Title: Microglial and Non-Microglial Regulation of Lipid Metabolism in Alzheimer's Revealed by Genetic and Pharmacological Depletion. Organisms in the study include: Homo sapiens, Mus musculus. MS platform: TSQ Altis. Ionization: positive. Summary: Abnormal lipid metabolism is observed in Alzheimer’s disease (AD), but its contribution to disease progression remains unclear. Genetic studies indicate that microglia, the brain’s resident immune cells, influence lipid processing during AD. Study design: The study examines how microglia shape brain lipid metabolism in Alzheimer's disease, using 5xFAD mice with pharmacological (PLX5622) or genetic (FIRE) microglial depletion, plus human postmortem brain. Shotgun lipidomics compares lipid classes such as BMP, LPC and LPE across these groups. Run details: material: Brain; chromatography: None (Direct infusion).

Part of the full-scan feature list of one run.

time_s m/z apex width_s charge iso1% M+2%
34 535.3 3.4e5 9 - - -
34 855.7 3.1e5 3 - - -
34 619.3 3.1e5 11 - - -
34 518.3 3.0e5 27 - - -
34 623.2 2.8e5 16 - - -
35 754.7 5.3e5 8 - - -
35 640.6 3.9e5 16 - - -
35 616.3 3.5e5 21 - - -
35 706.8 2.9e5 6 - - -
35 738.0 2.9e5 6 - - -
35 605.6 2.7e5 9 - - -
35 571.3 7.3e5 6 - - -
35 515.1 4.2e5 9 - - -
35 538.1 4.1e5 6 - - -
35 595.7 4.1e5 16 - - -
35 639.8 3.4e5 15 - - -
35 891.5 3.0e5 36 - - -
35 747.9 3.0e5 14 - - -
35 677.5 3.0e5 9 - - -
35 616.7 2.9e5 7 - - -
35 910.6 2.8e5 18 - - -
36 567.5 4.8e5 3 - - -
36 596.7 4.5e5 9 - - -
36 597.9 3.7e5 19 - - -
36 589.5 3.4e5 3 - - -
36 610.3 3.1e5 7 - - -
36 574.0 3.1e5 8 - - -
36 870.2 2.9e5 12 - - -
36 514.5 2.8e5 7 - - -
36 982.8 3.7e5 4 1 75 -
36 583.0 3.5e5 20 - - -
36 935.5 2.9e5 16 - - -
36 639.4 2.9e5 15 - - -
36 982.1 2.7e5 5 - - -
37 581.2 4.0e5 17 - - -
37 669.3 3.6e5 283 - - -
37 638.4 3.0e5 10 - - -
37 633.3 3.0e5 4 - - -
37 975.5 2.9e5 21 - - -
37 501.3 2.7e5 11 - - -
37 626.9 2.7e5 4 - - -
37 550.3 9.1e5 21 1 53 -
37 580.2 4.1e5 14 - - -
37 592.2 3.8e5 9 - - -
37 900.4 3.6e5 17 - - -
37 720.6 3.3e5 17 - - -
37 845.5 3.3e5 22 - - -
37 961.4 3.1e5 7 - - -
37 663.4 3.1e5 18 - - -
37 836.0 3.1e5 6 - - -
37 956.5 2.9e5 29 1 89 -
37 533.4 2.9e5 7 - - -
37 586.3 2.8e5 11 - - -
37 920.5 2.8e5 19 - - -
37 667.4 2.8e5 10 - - -
37 614.8 2.8e5 12 - - -
38 605.3 6.4e5 5 - - -
38 604.4 5.7e5 4 - - -
38 607.2 5.5e5 16 - - -
38 603.8 4.2e5 3 - - -
38 587.2 3.8e5 16 - - -
38 610.7 3.6e5 11 - - -
38 600.6 3.6e5 14 - - -
38 676.9 3.3e5 4 - - -
38 614.2 3.1e5 7 - - -
38 685.6 2.7e5 12 - - -
38 731.1 3.4e5 15 - - -
38 666.6 3.1e5 267 - - -
38 719.1 3.1e5 9 - - -
38 958.5 3.0e5 4 - - -
38 914.4 2.9e5 15 - - -
38 806.8 2.7e5 3 - - -
39 598.9 3.8e5 12 - - -
39 617.4 3.7e5 290 - - -
39 580.9 3.5e5 7 - - -
39 590.8 3.2e5 4 - - -
39 578.9 3.1e5 5 - - -
39 655.5 2.9e5 16 - - -
39 620.7 2.9e5 30 - - -
39 918.3 2.8e5 6 - - -
39 611.6 2.7e5 8 - - -
39 502.2 9.4e5 2 - - -
39 503.3 8.3e5 2 - - -
39 504.2 5.9e5 3 - - -
39 635.3 4.6e5 9 - - -
39 905.5 3.7e5 24 - - -
39 531.0 3.1e5 5 - - -
39 515.6 3.1e5 13 - - -
39 966.6 3.0e5 8 - - -
39 677.2 3.0e5 14 - - -
39 569.0 3.0e5 5 - - -
39 602.1 2.7e5 6 - - -
39 714.5 2.7e5 21 - - -
40 629.2 1.0e6 4 1 62 -
40 631.5 7.9e5 3 - - -
40 628.3 7.2e5 2 - - -
40 636.3 5.9e5 11 - - -
40 575.5 5.1e5 9 - - -
40 630.8 4.5e5 6 - - -
40 596.3 4.1e5 3 - - -
40 634.2 4.0e5 4 - - -
40 708.8 3.7e5 14 - - -
40 666.9 3.7e5 3 1 58 -
40 627.1 3.5e5 12 - - -
40 921.4 3.3e5 12 - - -
40 641.0 3.3e5 6 - - -
40 633.0 3.1e5 15 - - -
40 622.0 2.8e5 24 - - -
40 897.9 2.8e5 5 - - -
40 858.6 6.7e5 3 - - -
40 552.9 5.4e5 4 - - -
40 574.4 5.0e5 6 - - -
40 564.2 4.2e5 14 - - -
40 895.6 3.6e5 11 - - -
40 578.3 3.4e5 4 - - -
40 729.9 3.4e5 3 - - -
40 750.3 3.1e5 6 - - -
40 653.4 3.1e5 12 - - -
40 654.3 3.1e5 20 - - -
40 659.2 3.0e5 26 - - -
40 662.6 2.7e5 12 - - -
40 850.9 2.7e5 4 - - -
41 561.1 4.6e5 5 - - -
41 901.7 3.7e5 8 - - -
41 698.3 3.6e5 11 - - -
41 597.1 3.6e5 5 - - -
41 576.9 3.6e5 4 - - -
41 732.2 3.4e5 12 - - -
41 899.4 3.3e5 16 - - -
41 808.0 3.2e5 4 - - -
41 954.7 3.0e5 8 - - -
41 719.6 2.9e5 23 - - -
41 988.7 2.8e5 7 1 78 -
41 820.9 2.7e5 9 - - -
41 880.1 2.7e5 4 - - -
41 710.5 5.4e5 11 - - -
41 541.2 5.1e5 3 - - -
41 540.4 3.8e5 11 - - -
41 541.9 3.8e5 7 - - -
41 568.4 3.6e5 14 - - -
41 625.0 3.5e5 12 - - -
41 558.9 3.1e5 10 - - -
41 686.0 2.9e5 19 - - -
41 934.5 2.8e5 24 1 79 -
41 837.4 2.7e5 291 - - -
42 673.9 3.6e5 3 - - -
42 633.4 3.4e5 19 - - -
42 702.8 3.2e5 11 - - -
42 619.2 2.9e5 5 - - -
42 881.4 2.7e5 21 - - -
42 687.9 2.7e5 10 - - -
42 744.6 4.0e5 13 - - -
42 535.1 3.8e5 25 - - -
42 749.3 3.3e5 281 - - -
42 557.4 3.2e5 11 - - -
42 644.9 3.1e5 13 - - -
42 674.8 2.9e5 15 - - -
42 649.5 2.8e5 21 - - -
42 953.5 2.7e5 10 - - -
43 538.3 4.7e5 10 - - -
43 579.2 3.9e5 32 - - -
43 906.6 3.8e5 10 1 90 -
43 773.7 3.6e5 11 - - -
43 786.1 3.5e5 8 - - -
43 907.3 2.9e5 16 1 85 -
43 926.5 2.8e5 279 - - -
43 760.7 1.0e6 4 - - -
43 511.2 4.4e5 28 - - -
43 824.0 3.1e5 8 - - -
43 577.9 2.9e5 6 - - -
43 917.1 2.7e5 16 - - -
43 900.8 2.7e5 8 - - -
44 563.2 7.3e5 13 - - -
44 561.7 4.4e5 2 - - -
44 756.0 4.3e5 4 - - -
44 560.7 4.1e5 13 - - -
44 880.5 3.7e5 20 - - -
44 836.8 3.3e5 4 - - -
44 578.8 3.3e5 10 - - -
44 662.2 3.1e5 283 - - -
44 646.0 3.1e5 3 - - -
44 590.4 2.9e5 5 - - -
44 573.3 4.7e5 7 - - -
44 826.3 4.4e5 11 1 79 -
44 572.0 4.1e5 3 - - -
44 551.7 3.3e5 3 - - -
44 610.0 3.0e5 5 - - -
44 721.1 3.0e5 11 - - -
44 622.5 2.9e5 16 - - -
44 653.8 2.8e5 14 - - -
45 722.1 5.0e5 8 - - -
45 508.2 4.9e5 35 - - -
45 608.2 4.7e5 7 - - -
45 784.6 3.8e5 4 - - -
45 613.0 3.6e5 8 - - -
45 836.0 3.3e5 9 - - -
45 634.7 3.3e5 9 - - -
45 536.6 3.0e5 12 - - -
45 535.5 3.0e5 3 - - -
45 534.3 2.7e5 8 - - -
45 762.8 3.9e5 4 - - -
45 621.5 3.4e5 14 - - -
45 870.7 3.0e5 3 1 75 -
45 914.7 2.9e5 272 - - -
45 873.5 2.8e5 5 - - -
45 896.4 2.7e5 8 - - -
46 876.4 3.4e5 17 - - -
46 650.1 3.4e5 17 - - -
46 822.1 3.1e5 11 - - -
46 826.7 3.1e5 15 - - -
46 646.3 3.0e5 11 - - -
46 918.7 2.9e5 10 - - -
46 588.9 2.9e5 7 - - -
46 717.2 5.5e5 4 - - -
46 718.3 4.7e5 4 - - -
46 967.5 3.8e5 4 - - -
46 639.1 3.5e5 15 - - -
46 599.9 3.1e5 11 - - -
46 904.7 2.8e5 17 - - -
46 664.7 2.8e5 21 - - -
46 629.5 2.7e5 17 - - -
47 554.3 5.1e5 22 - - -
47 597.2 4.5e5 16 - - -
47 652.3 4.2e5 20 1 62 -
47 610.8 3.4e5 6 - - -
47 628.2 2.7e5 14 - - -
47 733.7 5.4e5 2 - - -
47 732.9 3.6e5 259 - - -
47 927.8 3.3e5 8 - - -
47 921.7 3.0e5 6 1 81 -
47 675.9 2.7e5 17 - - -
48 509.2 2.5e6 21 1 29 -
48 982.7 4.1e5 4 1 80 -
48 981.8 3.6e5 4 - - -
48 726.4 3.5e5 16 - - -
48 928.9 3.4e5 4 - - -
48 727.4 3.1e5 17 - - -
48 820.8 2.9e5 4 - - -
48 853.8 2.9e5 7 - - -
48 754.1 5.5e5 3 - - -
48 951.6 5.5e5 3 1 52 -
48 949.7 4.9e5 6 1 71 -
48 515.3 3.2e5 3 - - -
48 910.3 3.2e5 18 - - -
48 932.6 3.0e5 270 - - -
48 541.1 2.9e5 14 - - -
48 698.9 2.9e5 7 - - -
48 839.1 2.9e5 4 - - -
48 941.8 2.7e5 13 - - -
49 596.3 4.6e5 18 - - -
49 819.5 4.5e5 264 - - -
49 994.5 3.1e5 20 - - -
49 533.1 3.8e5 37 - - -
49 625.4 3.5e5 16 - - -
49 924.3 3.5e5 18 - - -
49 923.5 3.4e5 4 - - -
49 844.1 3.0e5 8 - - -
49 750.9 3.0e5 12 - - -
49 597.8 3.0e5 5 - - -
49 572.8 3.0e5 7 - - -
49 880.2 2.8e5 4 - - -
49 702.3 2.7e5 27 - - -
49 708.0 2.7e5 8 - - -
50 864.5 5.1e5 12 - - -
50 863.6 4.7e5 3 - - -
50 568.3 4.2e5 15 - - -
50 881.5 3.1e5 262 - - -
50 554.7 3.1e5 3 - - -
50 577.1 3.0e5 16 - - -
50 524.4 3.0e5 2 - - -
50 612.2 2.8e5 19 - - -
50 867.9 2.8e5 11 - - -
50 664.9 2.8e5 7 - - -
50 688.4 5.7e5 3 - - -
50 854.3 3.6e5 10 - - -
50 831.9 3.4e5 10 - - -
50 670.6 2.9e5 14 - - -
50 555.7 2.8e5 9 - - -
50 542.2 2.7e5 11 - - -
50 876.0 2.7e5 4 - - -
51 569.3 4.2e5 32 - - -
51 583.2 4.1e5 8 - - -
51 721.4 3.8e5 258 - - -
51 580.2 3.8e5 15 - - -
51 579.8 3.6e5 10 - - -
51 539.2 3.6e5 20 - - -
51 804.8 3.5e5 8 - - -
51 592.4 3.2e5 8 - - -
51 522.1 3.2e5 28 - - -
51 698.0 2.9e5 10 - - -
51 642.4 5.0e5 5 - - -
51 643.7 4.6e5 4 - - -
51 501.2 3.7e5 38 - - -
51 532.2 3.6e5 6 - - -
51 644.4 3.2e5 268 - - -
52 556.3 5.3e5 5 - - -
52 555.2 5.2e5 7 - - -
52 538.3 4.5e5 16 - - -
52 558.0 4.2e5 7 - - -
52 560.8 3.9e5 7 - - -
52 669.6 3.4e5 12 - - -
52 571.7 3.1e5 3 - - -
52 560.1 3.1e5 16 - - -
52 531.2 3.8e5 12 - - -
52 787.3 3.4e5 252 - - -
52 515.8 3.3e5 4 - - -
52 642.8 2.9e5 5 - - -
52 762.8 2.7e5 4 - - -
53 873.5 5.1e5 3 - - -
53 752.1 3.7e5 4 - - -
53 820.8 3.3e5 7 - - -
53 745.8 3.1e5 7 - - -
53 647.0 2.9e5 14 - - -
53 592.0 2.8e5 16 - - -
53 569.6 3.3e5 3 - - -
54 513.2 7.0e5 5 1 46 -
54 711.1 4.9e5 7 - - -
54 997.5 3.4e5 25 - - -
54 832.8 3.0e5 254 - - -
54 859.5 2.9e5 11 - - -
54 921.3 2.7e5 12 - - -
54 870.8 4.7e5 6 - - -
54 869.4 3.8e5 22 - - -
54 732.0 3.1e5 250 - - -
54 639.4 3.1e5 11 - - -
54 729.9 3.1e5 4 - - -
54 602.6 2.8e5 6 - - -
54 564.4 2.7e5 7 - - -
55 780.5 7.4e5 287 - - -
55 704.6 3.9e5 275 - - -
55 702.9 3.7e5 3 - - -
55 732.4 3.1e5 258 - - -
55 705.5 3.1e5 266 - - -
55 963.4 3.5e5 10 1 85 -
55 510.7 3.2e5 7 - - -
55 928.6 3.1e5 11 - - -
55 725.9 2.9e5 4 - - -
55 685.4 2.9e5 259 - - -
55 888.4 2.8e5 260 - - -
55 623.0 2.8e5 8 - - -
55 643.4 2.7e5 4 - - -
55 845.1 2.7e5 7 - - -
56 587.3 3.9e5 9 - - -
56 760.7 3.6e5 5 - - -
56 747.9 3.4e5 248 - - -
56 835.5 3.6e5 10 - - -
56 903.6 3.4e5 251 - - -
56 996.5 2.9e5 250 - - -
56 913.7 2.8e5 253 - - -
56 609.9 2.7e5 7 - - -
57 753.5 5.9e5 276 - - -
57 575.4 5.1e5 15 - - -
57 750.5 4.2e5 258 - - -
57 551.5 3.7e5 4 - - -
57 764.0 3.4e5 3 - - -
57 961.7 3.3e5 250 1 83 -
57 546.7 3.2e5 6 - - -
57 751.0 2.9e5 246 - - -
57 638.7 3.4e5 8 - - -
57 954.4 3.1e5 34 - - -
57 685.1 2.9e5 20 - - -
57 630.6 2.7e5 261 - - -
57 705.2 2.7e5 5 - - -
58 833.4 4.6e5 6 - - -
58 830.6 3.9e5 262 - - -
58 901.6 3.4e5 261 - - -
58 556.8 3.3e5 8 - - -
58 591.3 3.1e5 6 - - -
58 704.0 3.0e5 246 - - -
58 643.0 2.9e5 244 - - -
58 876.1 2.9e5 249 - - -
58 626.2 2.9e5 9 - - -
58 603.2 2.9e5 8 - - -
58 553.3 8.1e5 26 - - -
58 902.6 4.3e5 255 - - -
58 672.8 4.1e5 5 - - -
58 827.3 3.4e5 252 1 72 -
58 582.8 3.3e5 6 1 59 -
58 921.6 3.1e5 252 - - -
58 672.0 3.0e5 5 - - -
58 542.3 2.9e5 5 - - -
58 540.6 2.8e5 3 - - -
58 518.5 2.8e5 4 - - -
58 633.6 2.7e5 250 - - -
59 595.2 8.2e5 24 - - -
59 505.2 7.8e5 33 - - -
59 512.2 6.7e5 26 - - -
59 525.1 6.5e5 24 - - -
59 526.2 4.3e5 4 - - -
59 507.3 4.2e5 3 - - -
59 528.2 3.2e5 4 - - -
59 859.0 2.9e5 248 - - -
59 834.8 2.7e5 244 - - -
59 593.2 6.3e5 32 - - -
59 594.3 5.1e5 6 - - -
59 586.2 4.5e5 8 - - -
59 535.4 4.3e5 7 - - -
59 597.4 4.0e5 6 - - -
59 636.0 4.0e5 250 - - -
59 716.8 3.7e5 252 - - -
